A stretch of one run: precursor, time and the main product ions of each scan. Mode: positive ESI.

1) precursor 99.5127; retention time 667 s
strong (30-100%) at m/z 97.0085.
medium (5-30%) at m/z 89.0053, 79.0189, 98.0057, 88.0201, 96.9554, 97.1359.

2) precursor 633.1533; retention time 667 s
strong (30-100%) at m/z 633.1489.
medium (5-30%) at m/z 338.1026, 310.1131.
weak (0-5%) at m/z 373.0992, 300.0649, 225.0428, 371.1023, 587.2539, 588.2493, 223.0670, 341.0452, 630.4183, 250.1592, 448.1494, 181.0911, 293.9972, 299.0416, 287.0069, 161.1198, 224.0635, 338.0512, 339.0982, 357.0703, 359.0244, 566.6112, 226.0317, 340.1129, 475.6791, 164.0794, 160.1190, 282.2683, 285.0126, 356.0703, 396.2492, 422.7350, 630.1444.

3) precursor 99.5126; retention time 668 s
strong (30-100%) at m/z 99.5133, 97.0111.
medium (5-30%) at m/z 98.0056, 88.0244.

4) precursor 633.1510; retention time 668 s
strong (30-100%) at m/z 633.1494.
medium (5-30%) at m/z 373.0971.
weak (0-5%) at m/z 225.0654, 287.0094, 371.1055, 355.0691, 357.0676, 299.0607, 227.0407, 358.0721, 338.0968, 587.2583, 588.2536, 447.1194, 285.0077, 300.0597, 372.0982, 223.0656, 167.0568, 374.0986, 356.0692, 226.0438, 301.0579, 288.0207, 448.1131, 361.0223, 220.1126, 224.0674, 268.9905, 234.1239, 297.0575, 446.1168, 631.1810, 596.8337, 149.0431, 298.0880.

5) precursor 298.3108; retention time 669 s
strong (30-100%) at m/z 298.3065.
medium (5-30%) at m/z 227.1336, 257.2675, 234.8973, 258.2846, 212.8730, 254.8864, 134.9949, 86.1027, 194.8618, 250.8681, 261.2247, 184.8892, 233.9004, 215.8832, 253.9106, 286.9715, 125.1244, 159.0418, 238.0958, 251.9055, 271.1310, 296.3008, 191.1401.
weak (0-5%) at m/z 235.8996.

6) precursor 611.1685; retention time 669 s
strong (30-100%) at m/z 371.1021, 355.0706, 285.0086, 356.0679, 223.0644, 372.1077.
medium (5-30%) at m/z 299.0613, 373.0933, 225.0445, 445.1214, 357.0664, 167.0563, 341.0164, 359.0369, 267.0000, 360.0226, 224.0607, 286.0098, 149.0470, 446.1242, 169.0361, 298.0839, 281.0763, 91.0556, 287.0022, 226.0472, 287.2043, 361.0231, 283.0295, 430.8158, 297.0743, 371.0460, 356.9641, 282.0497, 300.0639, 580.5651.

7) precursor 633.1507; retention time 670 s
strong (30-100%) at m/z 633.1513.
medium (5-30%) at m/z 373.0957.
weak (0-5%) at m/z 357.0710, 223.0610, 372.1040, 225.0621, 371.1012, 447.1286, 195.0033, 298.0774, 339.1071, 355.0751, 317.0791, 631.2526, 227.0298, 287.0121, 338.0930, 513.5109, 515.3211, 284.0262, 301.0745, 292.1531, 630.8173, 217.8619, 224.0671, 258.0861, 310.1062, 178.0581, 347.0009, 452.1953, 612.6363, 325.0688, 462.7365, 338.2312, 618.5585, 622.8790.

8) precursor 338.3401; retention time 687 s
strong (30-100%) at m/z 97.1039, 162.9100, 125.0551, 275.9128, 211.2084, 212.2016, 336.3406, 296.0475, 280.8192, 112.1171, 169.0876, 248.1719, 334.7993, 241.0385, 327.9240, 174.9002, 321.3186.
medium (5-30%) at m/z 331.2123.

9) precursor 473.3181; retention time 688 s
strong (30-100%) at m/z 473.3221, 361.1906, 305.1331, 417.2566, 249.0681.
medium (5-30%) at m/z 362.1949, 306.1307, 418.2338, 307.1379, 418.2602, 471.3264, 122.1000, 305.0662, 226.0363, 244.1971, 360.1429, 360.3279, 363.1882, 417.2079, 432.9729, 151.0687, 471.2003, 299.9571, 332.8182.
weak (0-5%) at m/z 310.9590, 369.7973, 418.7048, 319.3713, 352.7732, 198.7790.

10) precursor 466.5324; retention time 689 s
strong (30-100%) at m/z 466.5363.
medium (5-30%) at m/z 214.2589, 242.2847, 310.9546.
weak (0-5%) at m/z 463.9210, 203.0399, 262.2523, 320.0232, 335.0352, 394.7816, 188.9136, 284.8114, 376.8025, 353.1573, 317.8107, 384.9265, 222.8837, 372.9737, 400.7954, 440.7450, 117.0892, 212.2339, 317.1581, 332.9851, 363.7806, 441.7635, 443.7012, 341.3147, 127.0657, 82.0734, 367.3180, 403.8291, 418.8229, 423.2690.

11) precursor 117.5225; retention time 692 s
strong (30-100%) at m/z 94.9412, 93.9560.

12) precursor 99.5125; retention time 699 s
strong (30-100%) at m/z 97.0109, 78.9995, 87.9116.
medium (5-30%) at m/z 88.0081, 89.9514.

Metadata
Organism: Citrus sinensis
Instrument: maXis 4G
Preparation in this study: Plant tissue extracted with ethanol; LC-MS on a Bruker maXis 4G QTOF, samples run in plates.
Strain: Parson Brown
Health: Sick
Material: Roots
Hlb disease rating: 3.5
Genotype: rootstock: Sour Orange
Dataset: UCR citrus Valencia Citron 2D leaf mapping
